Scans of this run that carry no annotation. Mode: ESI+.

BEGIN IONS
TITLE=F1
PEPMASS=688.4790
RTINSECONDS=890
137.0587 122
153.0540 57
173.0589 101
175.0737 31
205.0842 33
217.0851 77
235.0961 999
236.0997 81
309.1105 139
323.1260 51
341.1368 108
359.1488 37
END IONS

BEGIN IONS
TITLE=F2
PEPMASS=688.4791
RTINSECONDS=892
137.0587 130
153.0543 58
173.0587 103
175.0745 44
205.0836 38
217.0848 77
235.0964 999
236.0989 91
309.1100 155
323.1254 47
341.1367 117
359.1456 48
END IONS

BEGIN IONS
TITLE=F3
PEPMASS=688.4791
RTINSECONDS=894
137.0584 113
153.0535 50
173.0589 98
175.0750 35
205.0843 43
217.0847 72
235.0960 999
236.0999 73
309.1104 145
323.1254 46
341.1367 112
359.1460 46
END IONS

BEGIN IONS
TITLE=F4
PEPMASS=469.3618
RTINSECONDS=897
81.0695 13
95.0861 13
137.1341 44
175.1470 23
189.1664 20
191.1800 35
203.1804 30
231.2077 17
270.2424 294
288.2526 30
393.3501 163
433.2905 11
453.3703 45
469.3623 999
END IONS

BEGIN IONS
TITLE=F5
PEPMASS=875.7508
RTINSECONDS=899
383.3659 37
393.3517 242
394.3531 40
411.3621 999
412.3650 180
429.3725 206
430.3769 32
447.3816 132
END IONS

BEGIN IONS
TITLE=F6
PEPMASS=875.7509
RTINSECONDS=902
393.3486 170
411.3612 999
412.3622 140
429.3697 164
447.3805 121
END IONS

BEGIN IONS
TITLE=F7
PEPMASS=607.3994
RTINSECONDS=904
291.0993 163
323.1261 999
324.1299 153
607.4008 145
END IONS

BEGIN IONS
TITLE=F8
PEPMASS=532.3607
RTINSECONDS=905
95.0873 50
131.0487 204
133.0286 37
145.0655 93
147.0436 999
159.0430 370
173.0585 152
175.0379 848
176.0436 78
177.0567 37
187.0411 203
189.0543 137
192.0658 101
373.2671 74
END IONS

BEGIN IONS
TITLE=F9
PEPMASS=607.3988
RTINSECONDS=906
291.1014 160
323.1268 999
324.1307 112
607.3973 202
END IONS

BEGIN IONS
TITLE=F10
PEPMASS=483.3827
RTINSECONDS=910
109.1018 41
119.0849 56
125.0944 64
163.1415 71
191.1813 286
201.1667 70
203.1755 53
215.1756 107
233.1936 47
405.3507 64
423.3578 242
424.3759 39
465.3732 67
483.3832 999
END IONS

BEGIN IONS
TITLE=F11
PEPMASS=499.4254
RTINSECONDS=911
123.0783 120
139.0305 123
155.0992 137
173.1223 143
189.1632 212
191.1753 131
197.1304 156
205.1625 172
218.1226 135
419.3521 133
423.3408 129
441.3761 139
483.3497 141
499.4246 999
END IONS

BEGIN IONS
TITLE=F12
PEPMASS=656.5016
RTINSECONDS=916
109.1017 204
163.1488 178
203.1750 166
275.1983 327
292.2029 168
313.2708 938
325.2853 210
349.2333 300
383.2411 647
407.3625 451
441.3673 585
605.4746 237
621.4680 999
622.4686 220
END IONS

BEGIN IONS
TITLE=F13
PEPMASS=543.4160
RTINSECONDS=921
137.1306 131
167.1038 75
179.1757 80
191.1773 172
241.1426 710
242.1474 178
341.3028 307
342.3066 166
395.3674 113
423.3608 999
424.3625 659
425.3717 168
507.4077 251
508.4040 157
END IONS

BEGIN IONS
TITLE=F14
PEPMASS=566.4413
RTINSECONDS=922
189.0900 204
191.1052 61
201.0898 483
202.0918 43
219.1003 999
220.1043 77
513.3880 32
END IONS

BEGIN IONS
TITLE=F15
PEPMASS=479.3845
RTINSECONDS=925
85.1040 44
111.1148 59
125.1340 39
138.0497 37
166.0487 874
166.0747 44
167.0488 66
184.0585 999
185.0623 67
401.3395 43
402.3451 51
443.3522 46
461.3593 214
462.3635 200
END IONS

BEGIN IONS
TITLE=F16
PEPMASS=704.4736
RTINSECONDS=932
137.0592 86
175.0750 138
187.0750 194
201.0904 751
251.0914 309
279.1002 127
297.1133 97
307.0948 84
311.1269 273
339.1188 145
345.1310 156
357.1310 999
358.1357 115
375.1422 111
END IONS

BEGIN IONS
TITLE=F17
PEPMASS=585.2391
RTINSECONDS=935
95.0853 193
109.0992 71
151.0371 150
179.1023 97
183.0710 68
193.0457 133
211.0613 412
211.2048 999
267.1198 230
271.0815 121
285.1297 81
340.0027 371
397.2525 82
585.2417 258
END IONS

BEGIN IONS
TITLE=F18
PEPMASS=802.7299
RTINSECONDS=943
139.0739 71
167.0682 38
177.0899 141
289.2839 47
307.2988 54
340.3556 592
341.3579 58
399.3577 34
417.3683 38
427.3553 113
445.3654 882
446.3716 123
463.3763 999
464.3806 206
END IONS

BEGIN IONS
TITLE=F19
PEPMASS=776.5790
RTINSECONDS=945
184.0729 999
437.3577 54
758.5632 106
776.5748 233
END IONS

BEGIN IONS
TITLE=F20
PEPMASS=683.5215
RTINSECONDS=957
95.0480 45
166.1272 36
177.0548 79
178.0536 54
181.1196 38
262.1449 52
290.1353 80
308.1476 999
309.1501 126
326.1578 64
364.2067 242
382.2186 196
494.3432 316
495.3470 59
END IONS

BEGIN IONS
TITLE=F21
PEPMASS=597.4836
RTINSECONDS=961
163.1137 39
190.1215 66
192.1382 157
236.1270 59
264.1213 999
265.1236 121
282.1291 231
338.1927 319
339.1941 30
394.2527 33
END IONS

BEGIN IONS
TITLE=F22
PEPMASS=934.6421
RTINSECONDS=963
219.1738 191
415.1761 370
471.2380 550
527.3000 883
528.3042 166
581.2390 369
637.3026 559
693.3643 755
694.3678 212
731.4152 232
749.4269 999
750.4311 323
805.4903 251
934.6437 638
END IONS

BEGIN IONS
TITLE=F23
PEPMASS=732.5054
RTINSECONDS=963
137.0597 190
151.0388 401
153.0555 166
175.0750 232
188.0833 199
205.0862 999
218.0945 129
307.0952 203
309.1121 536
339.1214 361
340.1293 310
341.1371 170
357.1334 349
358.1380 139
END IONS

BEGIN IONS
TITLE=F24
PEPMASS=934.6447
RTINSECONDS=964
415.1756 197
471.2386 344
527.3009 551
581.2360 239
583.3616 130
637.3027 394
675.3554 117
693.3635 570
694.3665 167
731.4166 154
749.4284 999
750.4307 278
805.4892 209
934.6450 598
END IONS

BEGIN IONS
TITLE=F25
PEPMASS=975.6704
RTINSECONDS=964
96.0860 115
133.0995 170
145.1079 84
161.0984 144
161.1333 96
163.1177 83
245.1890 121
258.1957 86
259.2097 141
275.1964 115
281.1728 93
336.2073 87
383.2665 87
975.6640 999
END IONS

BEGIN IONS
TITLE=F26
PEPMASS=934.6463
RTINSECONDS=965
415.1742 138
471.2368 251
527.2997 451
581.2361 187
583.3650 104
637.3004 341
639.4210 100
693.3636 504
694.3666 130
731.4143 172
749.4249 999
750.4289 239
805.4874 192
934.6410 558
END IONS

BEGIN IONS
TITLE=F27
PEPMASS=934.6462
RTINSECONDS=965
415.1741 187
471.2371 279
527.3002 505
581.2382 215
583.3611 123
637.2994 356
675.3547 96
693.3632 475
694.3655 139
731.4163 172
749.4274 999
750.4298 224
805.4875 185
934.6426 521
END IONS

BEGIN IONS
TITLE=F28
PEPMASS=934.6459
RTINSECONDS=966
415.1732 234
471.2368 406
527.2981 653
581.2366 303
583.3627 148
637.3004 432
675.3536 129
693.3643 659
694.3669 200
731.4141 223
749.4259 999
750.4296 318
805.4891 218
934.6420 543
END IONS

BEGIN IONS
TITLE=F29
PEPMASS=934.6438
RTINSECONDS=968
219.1741 188
415.1734 333
471.2342 479
527.2977 849
528.3025 177
581.2366 326
583.3632 151
637.3013 573
693.3632 697
731.4161 146
749.4273 999
750.4300 326
805.4962 240
934.6423 607
END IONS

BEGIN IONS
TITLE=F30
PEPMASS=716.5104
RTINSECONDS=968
137.0592 75
153.0543 41
173.0585 79
175.0747 45
205.0862 39
217.0871 59
235.0958 999
236.0984 72
309.1121 114
323.1269 48
341.1370 110
359.1499 43
END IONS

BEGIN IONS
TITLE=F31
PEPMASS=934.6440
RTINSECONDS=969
415.1767 329
471.2347 630
527.3010 990
528.3065 210
581.2318 365
583.3672 208
637.3002 506
638.3125 168
693.3666 874
731.4128 214
749.4233 999
750.4281 327
805.4993 198
934.6483 566
END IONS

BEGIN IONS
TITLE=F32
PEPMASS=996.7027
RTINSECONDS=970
79.0526 553
81.0688 999
93.0715 711
95.0851 706
97.0671 462
105.0707 748
119.0854 882
131.0848 611
135.1167 439
145.1005 629
147.1150 493
231.1389 428
313.2671 806
996.6957 458
END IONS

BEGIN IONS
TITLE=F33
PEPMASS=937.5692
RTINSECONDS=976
139.0796 44
177.0890 62
229.1790 71
230.1779 43
285.2391 162
286.2478 50
439.3742 145
463.3737 96
464.3735 49
609.2678 384
610.2719 112
695.3070 197
696.3033 51
937.5670 999
END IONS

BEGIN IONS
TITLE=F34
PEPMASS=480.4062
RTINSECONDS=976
139.0754 68
167.0695 42
177.0904 235
399.3598 42
403.3541 36
417.3701 34
427.3566 89
445.3653 472
446.3689 109
463.3780 999
464.3785 155
END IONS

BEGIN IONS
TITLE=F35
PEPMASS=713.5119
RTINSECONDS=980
88.0759 579
95.0827 250
159.1139 238
175.1098 292
197.1203 219
205.0956 197
219.1035 999
285.2177 232
321.3134 256
340.0065 472
373.2723 447
573.4838 366
599.4930 232
678.3279 234
END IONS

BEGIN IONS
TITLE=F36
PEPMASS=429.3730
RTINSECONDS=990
149.0952 17
163.1111 76
165.0903 345
166.0930 28
175.1110 16
177.0907 26
191.1055 28
205.1215 41
219.1369 31
233.1528 17
289.2155 11
303.2304 16
411.3603 16
429.3728 999
END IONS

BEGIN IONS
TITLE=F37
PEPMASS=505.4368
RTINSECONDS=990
143.0882 260
189.0907 303
199.1099 578
217.1220 759
218.1266 227
245.1179 426
246.1187 217
329.2499 570
330.2482 265
358.2421 257
375.2477 659
376.2626 515
488.3822 663
489.4156 999
END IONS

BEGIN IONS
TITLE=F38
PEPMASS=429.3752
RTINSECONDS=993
149.0955 23
163.1117 83
165.0914 376
166.0943 29
175.1117 24
177.0914 27
191.1064 33
205.1222 47
219.1385 39
233.1539 23
289.2161 17
303.2312 17
411.3603 19
429.3745 999
END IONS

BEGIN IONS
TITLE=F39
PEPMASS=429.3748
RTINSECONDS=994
149.0955 15
163.1118 72
165.0911 295
166.0934 20
175.1122 14
177.0905 23
191.1065 24
205.1220 32
219.1379 27
233.1523 14
289.2148 13
303.2341 13
411.3615 19
429.3744 999
END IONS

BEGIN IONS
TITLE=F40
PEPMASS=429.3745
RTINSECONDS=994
149.0958 12
163.1110 62
165.0909 270
166.0927 18
175.1104 16
177.0911 15
191.1069 18
205.1221 28
219.1367 27
233.1513 17
303.2310 13
401.3399 13
411.3597 13
429.3730 999
END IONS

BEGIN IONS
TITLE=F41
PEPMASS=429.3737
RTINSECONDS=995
149.0959 25
163.1112 110
165.0908 511
166.0939 41
175.1107 30
177.0896 34
191.1065 50
205.1213 65
219.1368 49
233.1512 26
275.1997 21
289.2168 22
411.3621 23
429.3726 999
END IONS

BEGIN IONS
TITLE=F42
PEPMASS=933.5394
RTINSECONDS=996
492.2547 15
520.2491 56
521.2521 19
548.2739 20
575.2646 27
576.2760 11
593.2785 14
605.2790 20
606.2892 121
606.3680 11
607.2841 31
846.4843 15
915.5290 12
933.5414 999
END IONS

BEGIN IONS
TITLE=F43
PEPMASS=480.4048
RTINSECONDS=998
167.0732 43
177.0891 250
181.0892 46
197.0866 36
399.3627 56
417.3763 46
427.3621 46
445.3674 434
445.4080 46
446.3643 107
463.3766 999
464.3784 118
END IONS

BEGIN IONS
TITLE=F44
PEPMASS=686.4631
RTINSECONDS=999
137.0571 36
153.0533 84
175.0731 58
187.0752 86
307.0948 158
321.1122 67
325.1057 52
327.1209 102
339.1197 188
357.1339 999
358.1338 107
375.1396 86
513.3934 36
669.4341 36
END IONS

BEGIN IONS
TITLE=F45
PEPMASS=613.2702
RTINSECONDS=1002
95.0842 177
109.1021 172
111.1196 109
123.1184 90
137.1331 224
173.1133 115
239.2362 929
257.2237 99
299.2685 90
340.0027 246
395.3631 117
407.3765 240
423.3620 999
424.3620 365
END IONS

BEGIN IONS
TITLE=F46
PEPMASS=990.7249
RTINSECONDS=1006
93.0703 877
95.0866 779
107.0831 999
109.0991 770
121.1015 868
133.1001 879
135.1141 713
147.1177 951
149.1329 649
159.1146 789
161.1313 643
259.2057 813
261.2180 949
990.7184 686
END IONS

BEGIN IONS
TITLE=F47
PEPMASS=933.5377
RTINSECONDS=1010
145.0947 14
147.1216 13
515.2432 31
520.2419 30
548.2750 41
575.2628 332
576.2696 78
593.2550 23
660.3072 23
661.3065 162
662.2947 39
901.4775 16
915.5323 33
933.5352 999
END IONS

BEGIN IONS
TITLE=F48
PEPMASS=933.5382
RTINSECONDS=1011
117.0707 18
277.2167 27
515.2424 37
516.2522 21
548.2626 24
549.2848 19
575.2609 331
576.2620 85
593.2870 47
661.2856 155
662.3150 47
882.7489 16
899.5465 27
933.5308 999
END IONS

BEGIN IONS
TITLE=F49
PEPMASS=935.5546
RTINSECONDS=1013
411.3621 24
547.2258 26
552.2250 55
577.2387 37
580.2850 30
607.2501 508
607.3497 28
608.2624 74
625.2239 23
638.2612 42
638.2993 38
641.2471 24
693.2963 81
935.5530 999
END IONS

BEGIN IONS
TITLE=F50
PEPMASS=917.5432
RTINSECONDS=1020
139.1141 31
149.0642 30
411.3605 33
473.3660 34
575.2667 497
576.2697 110
660.3059 38
661.3117 167
662.3231 53
883.5147 35
884.5425 35
899.5283 119
900.5701 58
917.5410 999
END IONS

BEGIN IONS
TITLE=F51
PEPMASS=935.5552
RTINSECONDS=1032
157.1025 20
163.1102 16
398.4012 18
534.2244 35
552.2418 20
575.2750 34
590.2637 20
592.2456 17
606.2406 18
607.2621 50
620.2736 18
638.2756 47
639.2776 26
935.5563 999
END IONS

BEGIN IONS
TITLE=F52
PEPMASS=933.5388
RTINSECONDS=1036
109.0993 34
550.2215 63
578.2710 29
589.2467 37
605.2184 42
605.2443 29
607.2523 26
617.5007 21
623.2591 21
635.2421 26
636.2652 127
637.2706 29
706.2957 28
933.5380 999
END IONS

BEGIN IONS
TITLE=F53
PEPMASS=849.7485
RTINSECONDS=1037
95.0859 47
177.1636 276
189.1629 125
191.1785 114
195.1744 102
203.1792 142
217.1962 53
231.2107 47
257.2255 53
299.2729 45
407.3668 620
408.3690 101
425.3781 999
426.3800 181
END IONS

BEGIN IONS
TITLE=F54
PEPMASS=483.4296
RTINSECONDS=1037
109.1009 52
135.1149 50
177.1663 188
189.1644 91
191.1788 141
195.1732 81
203.1775 82
217.1938 49
407.3625 441
408.3699 84
423.3609 99
425.3766 999
426.3769 181
442.4021 140
END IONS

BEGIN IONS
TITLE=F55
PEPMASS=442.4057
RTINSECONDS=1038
109.1010 42
177.1637 265
189.1636 131
191.1788 102
195.1734 83
203.1801 139
217.1951 69
231.2100 47
257.2262 50
299.2734 42
407.3680 701
408.3705 139
425.3790 999
426.3809 200
END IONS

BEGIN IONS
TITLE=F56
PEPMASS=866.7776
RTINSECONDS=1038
177.1629 114
189.1628 37
195.1725 102
203.1774 62
407.3668 399
408.3702 48
425.3785 999
426.3808 217
442.4036 165
443.4027 33
571.4749 40
END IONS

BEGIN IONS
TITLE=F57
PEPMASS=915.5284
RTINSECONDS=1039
520.2411 45
547.2335 172
548.2342 37
562.2498 26
606.2789 57
607.2543 382
608.2579 71
881.5312 96
882.5128 42
883.5033 22
897.5206 118
898.5016 39
898.5450 24
915.5288 999
END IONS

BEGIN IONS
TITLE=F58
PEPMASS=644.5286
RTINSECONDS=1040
159.1168 70
169.1185 85
181.1171 58
199.1297 171
215.1750 35
239.2318 57
313.2720 192
337.2762 190
383.3793 61
393.3550 155
411.3616 999
412.3635 146
495.4067 136
575.5012 111
END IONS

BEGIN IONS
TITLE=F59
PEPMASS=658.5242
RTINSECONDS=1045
99.0794 136
109.1002 61
189.1622 62
207.1734 80
211.2050 57
285.2398 44
379.2807 491
380.2871 71
383.3119 999
384.3165 153
395.2769 281
491.4058 194
507.4005 106
658.5192 41
END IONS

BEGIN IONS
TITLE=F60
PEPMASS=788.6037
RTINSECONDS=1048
81.0683 60
95.0864 72
161.1307 54
299.2732 59
317.2825 121
393.3506 230
394.3545 66
395.3648 887
396.3664 109
411.3597 999
411.4062 58
412.3673 546
413.3704 122
429.3695 61
END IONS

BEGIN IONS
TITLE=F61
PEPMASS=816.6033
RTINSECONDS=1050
239.1018 59
249.1595 64
265.1536 45
267.1722 209
268.1775 49
277.1603 80
285.1876 69
295.1665 620
296.1661 46
313.1792 999
314.1845 89
449.2791 46
467.3720 60
575.3990 84
END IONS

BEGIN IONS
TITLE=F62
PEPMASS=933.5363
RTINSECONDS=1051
109.1041 38
563.2133 50
577.2360 42
599.4901 39
602.5143 40
602.5214 50
603.5271 48
605.2373 819
606.2399 151
607.2502 127
691.2769 120
692.2809 38
899.5219 61
933.5289 999
END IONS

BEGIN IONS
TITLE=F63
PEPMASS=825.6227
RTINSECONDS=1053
306.1667 43
334.1646 507
335.1630 42
352.1725 999
353.1790 128
464.3007 277
465.2986 63
524.3182 69
576.4169 68
636.4456 76
748.5775 43
825.6196 80
END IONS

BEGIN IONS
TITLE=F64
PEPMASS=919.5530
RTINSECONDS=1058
83.0871 26
341.0912 24
503.2074 25
531.1987 44
575.2621 48
591.2250 642
592.2310 136
593.4026 21
640.2653 44
641.2594 114
677.2819 99
885.5117 36
901.5475 34
919.5464 999
END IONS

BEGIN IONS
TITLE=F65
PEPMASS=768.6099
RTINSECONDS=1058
121.0994 404
133.1011 321
149.1298 300
173.1295 237
191.1786 383
201.1602 265
203.1787 438
275.1966 699
325.2851 297
407.3627 747
423.3542 246
437.3433 248
441.3682 999
442.3775 279
END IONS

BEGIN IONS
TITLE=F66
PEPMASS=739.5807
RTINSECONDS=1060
262.1375 32
290.1383 59
308.1465 999
308.1974 33
309.1489 100
326.1595 202
420.2686 48
438.2810 244
439.2820 42
550.4075 134
662.5413 38
END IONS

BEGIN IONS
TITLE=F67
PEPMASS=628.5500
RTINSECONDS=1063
95.0836 37
245.2197 51
263.2326 90
313.2709 862
314.2732 80
337.2717 542
338.2736 53
411.3583 36
575.4963 999
576.5005 270
593.4717 37
END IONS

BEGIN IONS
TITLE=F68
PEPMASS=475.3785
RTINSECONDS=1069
145.0288 53
177.0545 921
178.0577 67
195.0655 999
196.0685 60
475.3790 241
END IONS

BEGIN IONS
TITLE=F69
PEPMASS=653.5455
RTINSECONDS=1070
190.1235 38
192.1407 67
236.1270 41
262.1070 70
263.1125 36
264.1222 999
265.1255 101
280.1202 48
281.1219 36
282.1317 590
283.1349 47
394.2587 138
END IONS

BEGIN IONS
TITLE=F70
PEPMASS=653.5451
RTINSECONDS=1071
190.1204 48
192.1346 67
236.1254 35
263.1087 42
264.1218 999
265.1235 87
280.1140 48
281.1169 40
282.1320 621
283.1371 48
394.2560 134
END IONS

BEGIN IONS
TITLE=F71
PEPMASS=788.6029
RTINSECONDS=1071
97.1035 74
131.0867 52
145.1010 77
147.1175 62
173.1272 90
189.1630 56
201.1652 63
299.2689 82
317.2801 128
393.3496 253
395.3635 903
396.3682 206
411.3598 999
412.3607 201
END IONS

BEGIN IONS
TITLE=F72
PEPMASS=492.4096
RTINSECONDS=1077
145.0279 42
177.0536 874
178.0572 52
191.1400 45
195.0642 999
196.0671 78
475.3793 685
476.3799 120
END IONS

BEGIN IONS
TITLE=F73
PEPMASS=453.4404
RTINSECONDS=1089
97.0997 77
109.0965 55
135.1176 34
191.1746 39
355.3162 168
413.3748 999
419.3572 33
435.2895 38
435.3949 33
437.4270 59
END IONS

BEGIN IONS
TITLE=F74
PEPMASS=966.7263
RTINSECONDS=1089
81.0703 650
93.0692 655
105.0701 659
107.0845 676
109.1010 815
121.1004 574
131.0853 601
147.1154 609
239.2376 662
261.2186 924
313.2751 999
467.3720 662
573.4842 605
966.7215 950
END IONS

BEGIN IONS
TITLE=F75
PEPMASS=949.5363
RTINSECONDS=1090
95.0829 50
119.0839 55
121.0999 98
135.1160 75
155.1065 58
161.1310 48
259.2042 49
313.2749 90
517.2207 110
593.2373 55
651.2401 84
652.2457 81
931.5361 65
949.5274 999
END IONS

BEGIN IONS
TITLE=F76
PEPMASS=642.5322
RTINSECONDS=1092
81.0704 32
99.0800 79
109.1004 33
243.1926 115
383.3137 700
384.3177 90
397.2941 999
398.2981 144
409.3792 34
410.3845 78
411.3834 32
509.4183 263
642.5394 34
END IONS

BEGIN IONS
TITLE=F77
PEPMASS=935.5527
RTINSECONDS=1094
109.1103 13
147.1183 15
275.2039 17
515.2422 12
520.2453 110
548.2693 15
575.2520 46
606.2742 155
607.2868 28
707.2940 92
708.2891 12
708.3245 18
917.5363 15
935.5505 999
END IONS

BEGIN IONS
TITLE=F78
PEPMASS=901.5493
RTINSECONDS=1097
519.2341 14
520.2463 44
533.2545 25
548.2816 48
549.2833 11
592.2648 20
593.2755 111
594.2796 17
814.5081 46
815.5225 11
869.5284 9
883.5471 16
884.5424 11
901.5492 999
END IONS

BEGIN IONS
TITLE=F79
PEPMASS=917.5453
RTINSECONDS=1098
529.2285 55
543.2437 22
589.2461 713
590.2457 124
674.2707 40
675.2864 124
676.2892 37
883.5446 34
899.5315 95
900.5482 30
917.5458 999
END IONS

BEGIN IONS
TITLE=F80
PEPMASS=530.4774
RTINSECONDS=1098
211.2050 44
285.2430 545
286.2454 68
495.4422 999
495.4969 67
495.5076 75
496.4449 243
END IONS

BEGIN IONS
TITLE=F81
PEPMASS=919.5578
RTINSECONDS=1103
161.1297 14
575.2443 43
576.2458 27
591.2684 16
592.2726 17
593.2624 41
608.2806 14
609.2357 35
609.2657 32
610.2567 15
641.2608 53
691.3059 112
692.2953 29
919.5547 999
END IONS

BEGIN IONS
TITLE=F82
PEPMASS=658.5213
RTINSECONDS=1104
83.0484 46
91.0555 60
95.0489 104
123.1175 33
211.2014 77
285.2382 200
379.2803 547
380.2754 92
409.3760 36
413.2818 75
457.3582 115
458.3656 34
495.4377 999
496.4392 239
END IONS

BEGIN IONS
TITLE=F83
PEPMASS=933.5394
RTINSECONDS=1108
517.2189 23
532.2141 18
563.2346 15
577.2419 17
592.2591 51
603.5240 28
605.2396 45
606.2419 16
615.5032 15
618.2481 40
636.2560 56
915.5218 178
916.5264 68
933.5344 999
END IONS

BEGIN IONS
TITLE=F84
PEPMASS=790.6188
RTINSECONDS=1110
81.0681 59
109.1020 35
135.1154 41
145.1002 41
157.0984 43
159.1141 49
275.2730 38
299.2712 48
317.2805 135
393.3492 186
395.3647 708
396.3673 109
411.3595 999
412.3651 194
END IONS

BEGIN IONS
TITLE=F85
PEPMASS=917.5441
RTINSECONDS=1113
175.1481 61
231.2103 36
329.2691 37
575.2551 71
589.2449 58
593.2831 42
606.2720 74
606.2844 61
607.2481 101
620.2523 79
651.2778 129
651.3077 127
652.2820 61
917.5369 999
END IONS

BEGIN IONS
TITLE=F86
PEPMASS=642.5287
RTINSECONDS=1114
95.0480 117
109.1004 36
211.2048 58
379.2811 754
379.3386 35
380.2875 120
409.3781 39
495.4391 999
495.5052 34
496.4449 142
END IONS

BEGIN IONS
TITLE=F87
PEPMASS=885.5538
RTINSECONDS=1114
121.1031 34
147.1169 69
161.1307 32
189.1663 30
243.2118 40
275.2041 49
379.3940 90
397.3798 634
403.2450 38
533.2506 64
593.2763 175
867.5294 196
868.5516 87
885.5517 999
END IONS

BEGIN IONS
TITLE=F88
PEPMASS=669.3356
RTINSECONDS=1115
95.0861 83
97.1007 49
109.1016 90
111.1173 48
123.1152 67
137.1327 41
151.1455 32
277.2867 120
295.2968 999
296.2999 107
340.0034 354
669.3301 332
END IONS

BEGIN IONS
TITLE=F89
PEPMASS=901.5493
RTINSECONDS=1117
137.1343 24
147.1214 19
339.1025 69
589.2393 105
590.2390 36
592.2684 36
593.2748 416
593.3391 26
594.2778 71
867.5414 21
868.5429 30
883.5477 38
884.5311 17
901.5451 999
END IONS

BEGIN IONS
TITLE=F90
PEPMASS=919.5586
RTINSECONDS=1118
107.0874 23
575.2682 26
591.2581 44
592.2556 34
593.2747 180
593.3243 22
594.2762 39
609.2586 40
622.2667 61
635.2823 61
636.3035 22
901.5201 31
901.5536 27
919.5562 999
END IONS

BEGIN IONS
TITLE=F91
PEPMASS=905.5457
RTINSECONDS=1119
429.0889 30
462.2012 17
494.2322 23
521.2115 18
522.2166 73
550.2480 24
570.3840 14
577.2318 23
595.2610 20
608.2543 164
609.2562 48
609.2758 55
888.5565 14
905.5413 999
END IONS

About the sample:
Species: Euphorbia acanthothamnos
Mass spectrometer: maXis
Material: whole plant, pooled specimens
Method: LC-MS/MS reverse phase C18, ESI positive, qTOF maXis II
Extract: ethyl acetate then acetonitrile
Setting: botanical garden greenhouse
Study: Metabolomic profiles of 43 Euphorbia species
Keywords: Euphorbia, LC-MS
Accession: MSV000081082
